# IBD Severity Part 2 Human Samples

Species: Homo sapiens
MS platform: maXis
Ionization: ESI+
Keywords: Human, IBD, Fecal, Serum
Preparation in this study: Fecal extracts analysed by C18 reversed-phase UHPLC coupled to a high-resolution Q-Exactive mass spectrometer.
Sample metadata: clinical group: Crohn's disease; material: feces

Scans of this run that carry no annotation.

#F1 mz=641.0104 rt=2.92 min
ion 310.125: 49 | ion 602.030: 100 | ion 638.287: 55 | ion 639.180: 47 | ion 641.001: 93

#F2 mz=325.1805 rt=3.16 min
ion 91.057: 6 | ion 107.047: 7 | ion 124.077: 9 | ion 134.054: 6 | ion 136.076: 66 | ion 137.063: 10 | ion 137.077: 14 | ion 138.086: 5 | ion 164.070: 100 | ion 165.075: 10 | ion 180.104: 6 | ion 182.081: 7 | ion 252.949: 6

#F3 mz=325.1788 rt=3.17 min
ion 83.087: 5 | ion 84.081: 6 | ion 97.086: 9 | ion 120.079: 5 | ion 124.076: 22 | ion 126.092: 5 | ion 136.076: 100 | ion 137.078: 14 | ion 161.063: 7 | ion 164.071: 90 | ion 260.933: 7

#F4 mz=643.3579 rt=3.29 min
ion 116.072: 2 | ion 494.237: 2 | ion 538.007: 2 | ion 542.167: 2 | ion 581.095: 2 | ion 602.017: 6 | ion 637.990: 2 | ion 643.354: 100

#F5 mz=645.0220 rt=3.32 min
ion 180.103: 25 | ion 403.128: 23 | ion 420.087: 17 | ion 591.782: 26 | ion 602.017: 18 | ion 630.067: 17 | ion 643.349: 100

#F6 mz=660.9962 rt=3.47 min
ion 116.069: 3 | ion 137.060: 3 | ion 180.101: 3 | ion 243.133: 3 | ion 327.143: 3 | ion 383.165: 3 | ion 463.217: 3 | ion 471.111: 3 | ion 480.553: 5 | ion 602.018: 4 | ion 644.249: 3 | ion 657.367: 100 | ion 658.368: 55 | ion 659.373: 19

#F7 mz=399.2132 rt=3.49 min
ion 84.079: 7 | ion 115.955: 5 | ion 196.096: 7 | ion 231.104: 5 | ion 266.910: 7 | ion 292.167: 6 | ion 316.984: 5 | ion 332.126: 5 | ion 364.100: 5 | ion 378.084: 5 | ion 396.202: 23 | ion 396.704: 28 | ion 397.213: 6 | ion 399.208: 100

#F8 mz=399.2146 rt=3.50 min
ion 115.962: 8 | ion 161.077: 10 | ion 180.101: 12 | ion 225.134: 10 | ion 239.065: 9 | ion 254.178: 7 | ion 257.127: 9 | ion 270.125: 8 | ion 355.965: 7 | ion 358.161: 8 | ion 396.200: 12 | ion 396.693: 8 | ion 399.210: 100

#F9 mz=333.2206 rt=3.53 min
ion 91.055: 16 | ion 93.069: 5 | ion 115.055: 24 | ion 116.059: 8 | ion 117.069: 100 | ion 123.063: 7 | ion 136.078: 5 | ion 136.113: 5 | ion 189.011: 5 | ion 202.163: 6 | ion 265.191: 5 | ion 309.042: 7

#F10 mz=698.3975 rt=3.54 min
ion 86.094: 46 | ion 89.063: 43 | ion 133.087: 79 | ion 187.109: 100 | ion 301.139: 44 | ion 319.996: 49 | ion 344.153: 50 | ion 357.136: 58 | ion 373.097: 44 | ion 411.177: 45 | ion 415.202: 43 | ion 579.192: 71 | ion 622.028: 76 | ion 684.264: 60 | ion 696.317: 43 | ion 696.361: 57

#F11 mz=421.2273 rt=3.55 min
ion 168.100: 6 | ion 170.099: 4 | ion 198.087: 4 | ion 217.121: 4 | ion 252.053: 4 | ion 272.082: 4 | ion 284.097: 4 | ion 300.853: 4 | ion 317.164: 5 | ion 349.180: 11 | ion 361.092: 5 | ion 396.202: 6 | ion 405.203: 4 | ion 418.211: 13 | ion 418.720: 12 | ion 419.169: 4 | ion 419.217: 8 | ion 421.223: 100

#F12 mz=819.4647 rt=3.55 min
ion 818.381: 4 | ion 819.456: 100

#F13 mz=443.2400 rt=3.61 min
ion 89.058: 23 | ion 120.081: 40 | ion 126.090: 29 | ion 136.078: 55 | ion 168.100: 30 | ion 173.136: 23 | ion 250.168: 26 | ion 303.084: 27 | ion 310.097: 23 | ion 317.158: 26 | ion 352.870: 24 | ion 440.219: 100 | ion 440.729: 88

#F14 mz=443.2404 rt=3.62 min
ion 83.087: 3 | ion 120.079: 6 | ion 133.084: 3 | ion 136.075: 11 | ion 141.066: 4 | ion 153.067: 3 | ion 180.103: 8 | ion 217.105: 3 | ion 226.114: 4 | ion 261.135: 3 | ion 310.114: 3 | ion 348.041: 3 | ion 361.187: 4 | ion 407.217: 3 | ion 440.225: 17 | ion 440.727: 10 | ion 441.229: 8 | ion 443.235: 100

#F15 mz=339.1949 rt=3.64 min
ion 83.087: 3 | ion 93.072: 3 | ion 96.080: 4 | ion 122.060: 3 | ion 124.077: 8 | ion 126.092: 5 | ion 136.075: 63 | ion 137.080: 9 | ion 138.089: 6 | ion 150.054: 6 | ion 151.058: 3 | ion 152.072: 6 | ion 156.102: 4 | ion 164.071: 100 | ion 165.066: 4 | ion 182.080: 14 | ion 186.100: 3 | ion 289.155: 4

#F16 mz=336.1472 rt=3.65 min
ion 93.069: 5 | ion 122.059: 7 | ion 124.077: 6 | ion 136.076: 100 | ion 138.090: 5 | ion 152.068: 7 | ion 155.034: 5 | ion 155.089: 4 | ion 160.109: 7 | ion 164.071: 86 | ion 182.079: 13 | ion 329.053: 4

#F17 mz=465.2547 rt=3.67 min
ion 84.081: 4 | ion 133.086: 4 | ion 171.104: 6 | ion 303.086: 20 | ion 317.158: 3 | ion 337.178: 4 | ion 391.176: 4 | ion 397.060: 4 | ion 420.982: 4 | ion 450.031: 3 | ion 462.242: 8 | ion 462.745: 5 | ion 463.234: 4 | ion 465.251: 100

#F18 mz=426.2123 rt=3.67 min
ion 110.073: 3 | ion 120.082: 6 | ion 126.092: 11 | ion 130.065: 2 | ion 138.090: 3 | ion 179.080: 2 | ion 180.075: 4 | ion 180.102: 100 | ion 181.107: 11 | ion 220.042: 2 | ion 220.133: 3 | ion 238.034: 2 | ion 242.077: 3 | ion 243.011: 2 | ion 256.054: 4 | ion 361.141: 2

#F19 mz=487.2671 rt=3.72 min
ion 86.095: 6 | ion 180.094: 7 | ion 326.150: 6 | ion 329.150: 7 | ion 341.126: 6 | ion 359.134: 8 | ion 387.148: 9 | ion 405.161: 13 | ion 423.173: 17 | ion 441.181: 24 | ion 442.163: 6 | ion 484.198: 6 | ion 484.251: 19 | ion 484.296: 6 | ion 484.755: 14 | ion 485.260: 6 | ion 485.311: 7 | ion 487.261: 100

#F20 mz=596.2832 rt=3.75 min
ion 109.065: 6 | ion 168.010: 4 | ion 180.099: 20 | ion 274.092: 4 | ion 292.096: 100 | ion 293.098: 10 | ion 330.087: 4 | ion 332.142: 4 | ion 357.158: 4 | ion 472.244: 16 | ion 473.238: 5 | ion 594.327: 5

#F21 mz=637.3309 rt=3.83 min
ion 343.167: 32 | ion 344.173: 100 | ion 345.175: 21 | ion 346.179: 3 | ion 468.246: 3 | ion 469.257: 21 | ion 470.263: 7 | ion 512.241: 15 | ion 513.241: 4 | ion 637.323: 44

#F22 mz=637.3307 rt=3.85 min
ion 180.100: 3 | ion 343.166: 33 | ion 344.173: 100 | ion 345.177: 25 | ion 468.251: 2 | ion 469.257: 20 | ion 470.259: 7 | ion 512.240: 17 | ion 513.241: 4 | ion 637.324: 40

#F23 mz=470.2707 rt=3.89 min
ion 83.085: 9 | ion 110.069: 4 | ion 122.101: 3 | ion 126.090: 7 | ion 156.076: 9 | ion 166.084: 20 | ion 178.082: 7 | ion 180.103: 11 | ion 181.099: 4 | ion 285.156: 8 | ion 303.172: 3 | ion 327.172: 4 | ion 343.166: 5 | ion 344.173: 27 | ion 345.180: 100 | ion 346.185: 36 | ion 347.181: 3 | ion 470.265: 27

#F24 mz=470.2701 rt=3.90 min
ion 83.085: 5 | ion 110.073: 4 | ion 124.075: 6 | ion 126.091: 8 | ion 156.079: 5 | ion 166.085: 9 | ion 180.102: 10 | ion 182.094: 3 | ion 213.139: 5 | ion 272.152: 5 | ion 285.159: 15 | ion 286.167: 3 | ion 303.169: 4 | ion 343.167: 6 | ion 344.172: 20 | ion 345.181: 100 | ion 346.184: 22 | ion 470.264: 15

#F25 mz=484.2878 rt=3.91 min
ion 86.094: 4 | ion 110.071: 7 | ion 138.052: 6 | ion 138.091: 4 | ion 166.088: 5 | ion 180.102: 14 | ion 181.098: 5 | ion 182.154: 5 | ion 201.099: 5 | ion 282.118: 4 | ion 287.074: 5 | ion 289.114: 6 | ion 326.104: 6 | ion 349.137: 5 | ion 359.196: 100 | ion 360.202: 32 | ion 361.199: 5 | ion 431.128: 5

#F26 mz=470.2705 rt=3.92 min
ion 83.085: 7 | ion 110.071: 3 | ion 126.090: 5 | ion 166.085: 9 | ion 167.088: 3 | ion 178.088: 3 | ion 180.101: 3 | ion 271.147: 4 | ion 272.151: 4 | ion 285.161: 13 | ion 344.174: 14 | ion 345.181: 100 | ion 346.183: 25 | ion 347.194: 3 | ion 470.265: 44

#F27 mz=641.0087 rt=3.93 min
ion 180.102: 76 | ion 359.135: 60 | ion 484.241: 100 | ion 498.259: 92 | ion 601.995: 72 | ion 602.024: 88 | ion 637.264: 63 | ion 638.337: 60 | ion 639.301: 87

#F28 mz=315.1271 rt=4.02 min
ion 77.038: 6 | ion 95.048: 10 | ion 103.055: 6 | ion 104.057: 6 | ion 107.050: 30 | ion 108.053: 10 | ion 115.053: 6 | ion 121.065: 21 | ion 123.043: 100 | ion 124.048: 8 | ion 131.050: 8 | ion 131.084: 8 | ion 133.065: 10 | ion 144.058: 12 | ion 149.059: 42 | ion 159.085: 9 | ion 161.060: 11 | ion 169.076: 10

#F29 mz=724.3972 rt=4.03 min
ion 155.080: 5 | ion 180.103: 6 | ion 289.156: 5 | ion 362.200: 5 | ion 365.139: 4 | ion 470.246: 4 | ion 474.221: 7 | ion 477.426: 4 | ion 599.304: 27 | ion 600.309: 23 | ion 601.323: 4 | ion 722.380: 8 | ion 722.480: 7 | ion 724.392: 100

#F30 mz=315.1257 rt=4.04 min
ion 95.048: 10 | ion 105.070: 4 | ion 107.051: 17 | ion 108.051: 8 | ion 121.067: 7 | ion 123.044: 100 | ion 124.045: 9 | ion 131.085: 7 | ion 133.066: 9 | ion 141.069: 6 | ion 144.057: 5 | ion 145.058: 6 | ion 147.047: 5 | ion 147.077: 5 | ion 149.058: 21 | ion 159.081: 11 | ion 180.103: 7 | ion 195.097: 4

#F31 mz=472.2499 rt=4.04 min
ion 86.095: 2 | ion 124.075: 8 | ion 140.067: 4 | ion 145.021: 2 | ion 168.065: 7 | ion 179.092: 2 | ion 180.102: 100 | ion 181.106: 15 | ion 232.098: 2 | ion 303.171: 13 | ion 333.145: 2 | ion 345.185: 5 | ion 347.158: 14 | ion 348.162: 4 | ion 470.264: 2

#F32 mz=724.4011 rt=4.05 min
ion 180.102: 16 | ion 303.175: 6 | ion 305.190: 6 | ion 337.105: 5 | ion 369.079: 7 | ion 415.175: 6 | ion 422.168: 6 | ion 474.225: 23 | ion 475.229: 8 | ion 488.111: 6 | ion 590.009: 6 | ion 599.304: 70 | ion 600.309: 7 | ion 601.305: 8 | ion 622.020: 6 | ion 721.374: 6 | ion 722.333: 12 | ion 724.392: 100

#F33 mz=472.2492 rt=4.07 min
ion 108.081: 3 | ion 110.072: 4 | ion 120.080: 3 | ion 124.076: 7 | ion 139.039: 3 | ion 168.067: 10 | ion 168.102: 9 | ion 180.101: 100 | ion 181.102: 11 | ion 303.171: 14 | ion 316.092: 3 | ion 337.125: 3 | ion 343.159: 4 | ion 345.116: 3 | ion 347.161: 18 | ion 348.161: 10 | ion 371.094: 4 | ion 470.272: 3

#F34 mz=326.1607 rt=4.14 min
ion 83.084: 50 | ion 126.090: 100 | ion 127.094: 23 | ion 207.053: 19 | ion 255.117: 25 | ion 262.930: 26 | ion 264.119: 18 | ion 272.080: 23 | ion 317.143: 25 | ion 326.158: 28

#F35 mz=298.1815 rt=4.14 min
ion 81.068: 10 | ion 83.086: 77 | ion 124.075: 18 | ion 125.081: 11 | ion 126.091: 100 | ion 134.096: 13 | ion 152.069: 30 | ion 166.085: 69 | ion 178.087: 35 | ion 180.100: 33 | ion 212.131: 9 | ion 213.137: 12 | ion 226.146: 12 | ion 270.138: 9 | ion 271.147: 19 | ion 272.150: 27 | ion 285.161: 91 | ion 286.163: 11

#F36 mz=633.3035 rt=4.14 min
ion 180.104: 7 | ion 345.181: 6 | ion 383.129: 32 | ion 384.136: 9 | ion 401.140: 55 | ion 402.143: 8 | ion 464.223: 5 | ion 470.269: 18 | ion 506.195: 4 | ion 508.211: 100 | ion 509.215: 33 | ion 512.217: 5 | ion 513.215: 5 | ion 524.193: 4 | ion 526.224: 16 | ion 527.220: 5 | ion 595.351: 15 | ion 596.349: 10

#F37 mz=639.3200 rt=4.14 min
ion 224.062: 10 | ion 345.156: 27 | ion 389.144: 51 | ion 390.150: 18 | ion 470.236: 24 | ion 508.205: 8 | ion 512.246: 5 | ion 513.216: 11 | ion 514.228: 100 | ion 515.230: 31 | ion 516.237: 5 | ion 570.752: 6 | ion 595.341: 14 | ion 596.360: 5 | ion 617.332: 12 | ion 619.304: 6 | ion 637.309: 18 | ion 639.312: 71

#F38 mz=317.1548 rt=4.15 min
ion 83.085: 93 | ion 84.089: 15 | ion 126.090: 100 | ion 127.094: 13 | ion 206.047: 29 | ion 218.050: 31 | ion 224.063: 26 | ion 225.059: 8 | ion 234.109: 8 | ion 236.063: 20 | ion 242.078: 12 | ion 250.076: 14 | ion 253.151: 7 | ion 254.070: 39 | ion 255.106: 8 | ion 268.084: 8 | ion 313.156: 7 | ion 315.084: 11

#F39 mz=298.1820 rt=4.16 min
ion 83.086: 48 | ion 108.078: 12 | ion 122.100: 15 | ion 124.076: 24 | ion 126.090: 100 | ion 134.094: 12 | ion 152.069: 29 | ion 164.068: 11 | ion 166.086: 75 | ion 178.088: 29 | ion 180.099: 26 | ion 198.116: 12 | ion 213.137: 29 | ion 254.939: 14 | ion 270.139: 13 | ion 271.233: 13 | ion 272.153: 46 | ion 285.160: 63

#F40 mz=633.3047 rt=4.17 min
ion 180.100: 7 | ion 251.105: 5 | ion 345.169: 7 | ion 383.129: 37 | ion 401.140: 78 | ion 402.145: 17 | ion 446.162: 6 | ion 470.271: 9 | ion 482.242: 6 | ion 508.210: 100 | ion 508.461: 7 | ion 509.224: 32 | ion 510.137: 6 | ion 510.216: 5 | ion 512.222: 6 | ion 526.220: 22 | ion 527.219: 7 | ion 595.341: 5

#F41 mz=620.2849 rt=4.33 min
ion 269.938: 3 | ion 289.944: 3 | ion 291.940: 4 | ion 331.955: 10 | ion 351.962: 9 | ion 353.956: 3 | ion 393.972: 16 | ion 413.979: 6 | ion 415.975: 12 | ion 455.986: 16 | ion 457.980: 5 | ion 475.995: 20 | ion 477.990: 36 | ion 478.992: 6 | ion 540.007: 100 | ion 541.003: 13 | ion 558.016: 30 | ion 602.020: 4

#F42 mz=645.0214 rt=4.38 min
ion 294.105: 27 | ion 303.167: 48 | ion 329.144: 23 | ion 361.102: 22 | ion 368.212: 27 | ion 420.233: 21 | ion 502.248: 42 | ion 518.244: 63 | ion 595.789: 28 | ion 622.035: 25 | ion 625.316: 28 | ion 643.319: 43 | ion 645.017: 100

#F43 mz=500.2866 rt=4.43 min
ion 120.079: 3 | ion 126.089: 4 | ion 148.078: 5 | ion 180.103: 10 | ion 264.067: 4 | ion 296.170: 3 | ion 333.144: 9 | ion 362.662: 3 | ion 380.331: 100 | ion 381.337: 33 | ion 382.347: 12

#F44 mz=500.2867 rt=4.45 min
ion 168.103: 3 | ion 180.104: 8 | ion 347.155: 4 | ion 380.331: 70 | ion 381.335: 27 | ion 415.237: 3 | ion 500.281: 100

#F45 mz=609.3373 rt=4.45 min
ion 124.074: 6 | ion 133.085: 4 | ion 180.102: 100 | ion 181.107: 13 | ion 182.084: 4 | ion 290.164: 2 | ion 291.106: 2 | ion 303.169: 50 | ion 304.172: 13 | ion 316.132: 3 | ion 347.162: 4 | ion 359.197: 10 | ion 361.172: 2 | ion 441.241: 2 | ion 482.228: 5 | ion 484.279: 14 | ion 485.288: 3 | ion 527.332: 4

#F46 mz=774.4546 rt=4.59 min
ion 157.081: 2 | ion 180.101: 7 | ion 181.105: 1 | ion 206.080: 1 | ion 303.169: 2 | ion 345.181: 2 | ion 357.181: 30 | ion 358.183: 8 | ion 470.265: 5 | ion 482.265: 12 | ion 483.268: 3 | ion 484.299: 2 | ion 491.685: 2 | ion 628.275: 2 | ion 649.362: 37 | ion 650.367: 12 | ion 651.373: 3 | ion 774.445: 100

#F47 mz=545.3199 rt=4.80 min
ion 126.091: 22 | ion 168.099: 16 | ion 253.136: 17 | ion 303.171: 15 | ion 360.193: 15 | ion 402.231: 16 | ion 404.200: 14 | ion 405.199: 14 | ion 419.217: 34 | ion 420.226: 100 | ion 421.229: 84 | ion 422.248: 22 | ion 440.892: 14 | ion 529.332: 14

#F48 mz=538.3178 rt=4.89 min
ion 73.028: 10 | ion 80.054: 20 | ion 89.059: 63 | ion 102.068: 19 | ion 111.072: 17 | ion 124.081: 45 | ion 131.072: 8 | ion 133.085: 100 | ion 134.089: 10 | ion 144.077: 52 | ion 146.094: 17 | ion 155.101: 29 | ion 166.090: 24 | ion 168.104: 11 | ion 177.110: 40 | ion 188.106: 18 | ion 206.777: 7 | ion 221.137: 17

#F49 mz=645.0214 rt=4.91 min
ion 80.053: 11 | ion 87.044: 11 | ion 89.059: 59 | ion 102.068: 33 | ion 117.091: 15 | ion 124.080: 29 | ion 133.085: 100 | ion 146.095: 32 | ion 155.097: 13 | ion 166.092: 17 | ion 168.107: 13 | ion 177.113: 43 | ion 188.103: 15 | ion 199.126: 13 | ion 221.136: 12 | ion 232.128: 26 | ion 265.160: 14 | ion 645.012: 27

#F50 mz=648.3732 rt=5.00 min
ion 87.044: 18 | ion 89.060: 55 | ion 102.068: 19 | ion 124.080: 44 | ion 133.086: 100 | ion 143.068: 14 | ion 144.078: 36 | ion 155.098: 23 | ion 166.090: 30 | ion 177.113: 50 | ion 188.104: 24 | ion 199.126: 20 | ion 210.118: 27 | ion 221.136: 29 | ion 232.126: 17 | ion 235.794: 12 | ion 265.141: 12 | ion 276.160: 13

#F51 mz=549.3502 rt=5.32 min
ion 132.078: 3 | ion 134.096: 19 | ion 180.102: 100 | ion 181.105: 15 | ion 257.164: 22 | ion 258.166: 7 | ion 299.167: 2 | ion 398.240: 3 | ion 425.338: 3 | ion 547.364: 3

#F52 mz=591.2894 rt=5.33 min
ion 101.060: 4 | ion 146.060: 13 | ion 166.089: 6 | ion 180.102: 100 | ion 282.121: 4 | ion 303.170: 24 | ion 344.178: 5 | ion 470.264: 12

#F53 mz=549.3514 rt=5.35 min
ion 90.976: 5 | ion 124.074: 4 | ion 132.076: 4 | ion 133.085: 4 | ion 134.096: 22 | ion 180.102: 100 | ion 181.106: 12 | ion 257.164: 38 | ion 258.168: 6 | ion 305.184: 4 | ion 424.261: 5 | ion 534.243: 4

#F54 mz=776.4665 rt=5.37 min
ion 157.083: 15 | ion 180.101: 82 | ion 181.104: 5 | ion 202.938: 3 | ion 305.184: 15 | ion 359.189: 5 | ion 484.280: 100 | ion 485.282: 36 | ion 486.277: 4 | ion 661.298: 4

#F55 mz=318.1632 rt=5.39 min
ion 83.085: 3 | ion 84.959: 2 | ion 121.088: 3 | ion 138.092: 3 | ion 180.102: 100 | ion 181.103: 12 | ion 204.034: 5 | ion 206.049: 28 | ion 207.052: 3 | ion 224.059: 28 | ion 225.058: 2 | ion 242.071: 16

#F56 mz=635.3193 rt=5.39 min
ion 180.102: 18 | ion 331.133: 43 | ion 332.135: 9 | ion 349.144: 63 | ion 350.147: 12 | ion 361.143: 8 | ion 367.154: 100 | ion 368.159: 21 | ion 371.140: 6 | ion 379.150: 5 | ion 385.141: 9 | ion 386.146: 9 | ion 403.151: 8 | ion 456.218: 35 | ion 457.221: 13 | ion 510.227: 45 | ion 511.231: 28 | ion 512.225: 5

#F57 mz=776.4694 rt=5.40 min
ion 180.102: 62 | ion 181.104: 9 | ion 303.170: 3 | ion 305.185: 22 | ion 306.192: 4 | ion 359.198: 6 | ion 360.208: 2 | ion 484.280: 100 | ion 485.283: 28 | ion 486.286: 4

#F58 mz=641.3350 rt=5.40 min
ion 180.099: 12 | ion 224.066: 67 | ion 315.166: 14 | ion 337.149: 100 | ion 338.157: 14 | ion 339.162: 7 | ion 349.147: 20 | ion 351.148: 6 | ion 355.160: 18 | ion 476.212: 6 | ion 496.233: 14 | ion 498.226: 7 | ion 514.242: 22 | ion 517.252: 7 | ion 621.325: 27 | ion 622.325: 10 | ion 639.323: 12 | ion 641.330: 54

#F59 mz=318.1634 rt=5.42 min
ion 83.084: 4 | ion 107.072: 3 | ion 120.080: 3 | ion 121.088: 3 | ion 126.093: 5 | ion 138.092: 9 | ion 180.102: 100 | ion 181.104: 9 | ion 182.042: 2 | ion 204.032: 2 | ion 206.048: 26 | ion 207.056: 5 | ion 224.060: 33 | ion 225.062: 6 | ion 240.053: 3 | ion 242.070: 23 | ion 243.075: 3 | ion 274.002: 2

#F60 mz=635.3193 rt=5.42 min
ion 180.098: 11 | ion 331.133: 23 | ion 332.133: 6 | ion 343.132: 7 | ion 349.145: 68 | ion 367.153: 100 | ion 368.155: 7 | ion 369.159: 4 | ion 379.161: 4 | ion 385.143: 12 | ion 386.148: 9 | ion 456.219: 37 | ion 457.216: 17 | ion 510.231: 60 | ion 511.242: 15 | ion 512.227: 8 | ion 595.288: 5 | ion 635.314: 18

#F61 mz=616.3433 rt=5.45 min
ion 105.990: 4 | ion 148.073: 17 | ion 202.086: 49 | ion 313.154: 4 | ion 315.168: 100 | ion 316.173: 5 | ion 327.168: 36 | ion 328.175: 8 | ion 393.975: 6 | ion 415.973: 7 | ion 440.270: 4 | ion 455.985: 5 | ion 475.999: 9 | ion 477.991: 10 | ion 540.008: 41 | ion 558.013: 8 | ion 591.328: 4 | ion 602.014: 4

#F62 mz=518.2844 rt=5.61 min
ion 261.220: 3 | ion 395.224: 16 | ion 413.237: 100 | ion 414.243: 15 | ion 415.247: 7 | ion 431.249: 94 | ion 432.253: 33 | ion 449.257: 84 | ion 450.263: 23 | ion 467.271: 45 | ion 468.275: 21 | ion 478.254: 4 | ion 485.283: 4 | ion 495.266: 14

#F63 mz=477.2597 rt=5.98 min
ion 82.945: 8 | ion 395.225: 22 | ion 396.230: 9 | ion 413.234: 58 | ion 414.241: 15 | ion 415.281: 24 | ion 416.284: 7 | ion 419.258: 6 | ion 422.231: 9 | ion 431.250: 100 | ion 432.247: 24 | ion 433.250: 6 | ion 437.260: 6 | ion 449.257: 76 | ion 450.259: 26 | ion 451.260: 6 | ion 467.269: 16 | ion 468.270: 10

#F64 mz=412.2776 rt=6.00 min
ion 95.085: 6 | ion 147.114: 5 | ion 161.134: 6 | ion 163.149: 5 | ion 175.148: 7 | ion 189.163: 7 | ion 201.166: 8 | ion 215.179: 11 | ion 221.154: 9 | ion 229.196: 5 | ion 243.208: 5 | ion 247.169: 7 | ion 261.185: 7 | ion 263.199: 3 | ion 339.273: 4 | ion 355.262: 5 | ion 357.278: 100 | ion 358.280: 36

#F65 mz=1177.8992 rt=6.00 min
ion 339.267: 3 | ion 357.281: 100 | ion 358.282: 19 | ion 359.279: 4 | ion 375.291: 46 | ion 376.294: 8 | ion 377.299: 4 | ion 393.299: 10 | ion 394.306: 2 | ion 415.277: 2 | ion 767.582: 12 | ion 768.592: 8 | ion 769.583: 3 | ion 783.581: 3 | ion 785.593: 85 | ion 786.594: 45 | ion 787.600: 17 | ion 788.604: 4

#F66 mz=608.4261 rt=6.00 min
ion 321.256: 4 | ion 339.271: 5 | ion 357.279: 100 | ion 358.281: 22 | ion 359.284: 4 | ion 375.287: 3 | ion 376.290: 3 | ion 394.261: 6 | ion 394.760: 3 | ion 402.766: 3 | ion 403.772: 5 | ion 412.277: 11 | ion 412.775: 4 | ion 421.282: 4 | ion 431.253: 3 | ion 449.260: 8 | ion 467.268: 3 | ion 608.421: 5

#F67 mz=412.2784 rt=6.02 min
ion 107.084: 6 | ion 149.132: 7 | ion 161.134: 5 | ion 163.147: 7 | ion 167.105: 5 | ion 181.125: 5 | ion 195.137: 8 | ion 215.181: 7 | ion 243.212: 6 | ion 247.169: 6 | ion 261.185: 5 | ion 275.203: 5 | ion 321.259: 5 | ion 339.266: 5 | ion 355.261: 6 | ion 357.278: 100 | ion 358.283: 29 | ion 395.225: 5

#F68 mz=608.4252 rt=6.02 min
ion 221.152: 6 | ion 354.068: 5 | ion 357.277: 100 | ion 358.283: 30 | ion 431.246: 17 | ion 449.259: 12 | ion 467.280: 9 | ion 558.992: 5 | ion 567.186: 6 | ion 579.212: 8 | ion 599.416: 9 | ion 606.384: 7

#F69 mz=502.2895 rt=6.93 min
ion 397.243: 31 | ion 398.245: 10 | ion 415.251: 55 | ion 416.257: 18 | ion 417.253: 3 | ion 433.262: 79 | ion 434.266: 22 | ion 435.272: 5 | ion 451.273: 100 | ion 452.277: 30 | ion 453.278: 3 | ion 462.259: 2 | ion 469.287: 3 | ion 499.377: 3

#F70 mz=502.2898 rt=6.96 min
ion 149.135: 2 | ion 397.239: 28 | ion 398.245: 8 | ion 399.246: 3 | ion 415.252: 46 | ion 416.260: 18 | ion 433.263: 64 | ion 434.265: 22 | ion 435.273: 7 | ion 451.273: 100 | ion 452.277: 30 | ion 453.272: 6 | ion 458.237: 2 | ion 469.272: 2 | ion 499.371: 3

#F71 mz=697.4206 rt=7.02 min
ion 455.310: 4 | ion 697.414: 100

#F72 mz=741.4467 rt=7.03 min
ion 351.002: 5 | ion 402.899: 5 | ion 442.475: 5 | ion 741.439: 100

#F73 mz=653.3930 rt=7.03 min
ion 455.312: 3 | ion 653.386: 100

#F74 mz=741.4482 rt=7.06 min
ion 455.315: 1 | ion 456.316: 1 | ion 738.496: 1 | ion 741.440: 100
